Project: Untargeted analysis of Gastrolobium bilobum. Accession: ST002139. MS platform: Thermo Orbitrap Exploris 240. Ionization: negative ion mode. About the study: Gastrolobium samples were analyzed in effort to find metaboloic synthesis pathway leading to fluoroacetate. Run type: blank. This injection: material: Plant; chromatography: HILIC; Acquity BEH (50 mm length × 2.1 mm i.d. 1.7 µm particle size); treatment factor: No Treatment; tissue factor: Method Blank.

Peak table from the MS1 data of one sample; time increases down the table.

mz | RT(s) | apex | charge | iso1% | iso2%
175.981 | 87 | 3.2e4 | - | - | -
168.981 | 87 | 2.9e4 | - | - | -
293.176 | 87 | 2.8e4 | - | - | -
68.014 | 87 | 6.4e4 | - | - | -
554.753 | 87 | 4.9e4 | - | - | -
472.760 | 87 | 3.9e4 | - | - | -
385.845 | 87 | 3.5e4 | - | - | -
318.799 | 87 | 2.6e4 | - | - | -
227.056 | 87 | 8.2e4 | - | - | -
176.817 | 87 | 4.8e4 | - | - | -
264.947 | 88 | 2.9e4 | - | - | -
251.020 | 88 | 4.7e4 | - | - | -
239.066 | 88 | 4.5e4 | - | - | -
145.931 | 88 | 4.3e4 | - | - | -
217.866 | 88 | 3.0e4 | - | - | -
266.085 | 88 | 6.0e4 | - | - | -
144.992 | 88 | 4.3e4 | - | - | -
63.993 | 88 | 4.2e4 | - | - | -
186.934 | 88 | 3.2e4 | - | - | -
126.905 | 88 | 6.4e4 | - | - | -
265.877 | 88 | 5.1e4 | - | - | -
334.864 | 88 | 5.1e4 | - | - | -
390.838 | 88 | 3.6e4 | - | - | -
376.813 | 88 | 1.6e5 | - | - | -
178.904 | 88 | 4.2e4 | - | - | -
199.850 | 88 | 3.8e4 | - | - | -
417.854 | 88 | 4.5e4 | - | - | -
338.841 | 88 | 4.3e4 | - | - | -
165.023 | 88 | 1.0e5 | - | - | -
277.877 | 88 | 3.7e4 | - | - | -
236.831 | 88 | 3.6e4 | - | - | -
184.993 | 88 | 3.1e4 | - | - | -
68.996 | 89 | 9.1e4 | - | - | -
187.856 | 89 | 7.1e4 | - | - | -
408.823 | 89 | 1.4e5 | - | - | -
138.907 | 89 | 4.9e4 | - | - | -
160.038 | 89 | 3.9e4 | - | - | -
424.796 | 89 | 3.6e4 | - | - | -
390.870 | 89 | 4.0e4 | - | - | -
185.845 | 89 | 3.8e4 | - | - | -
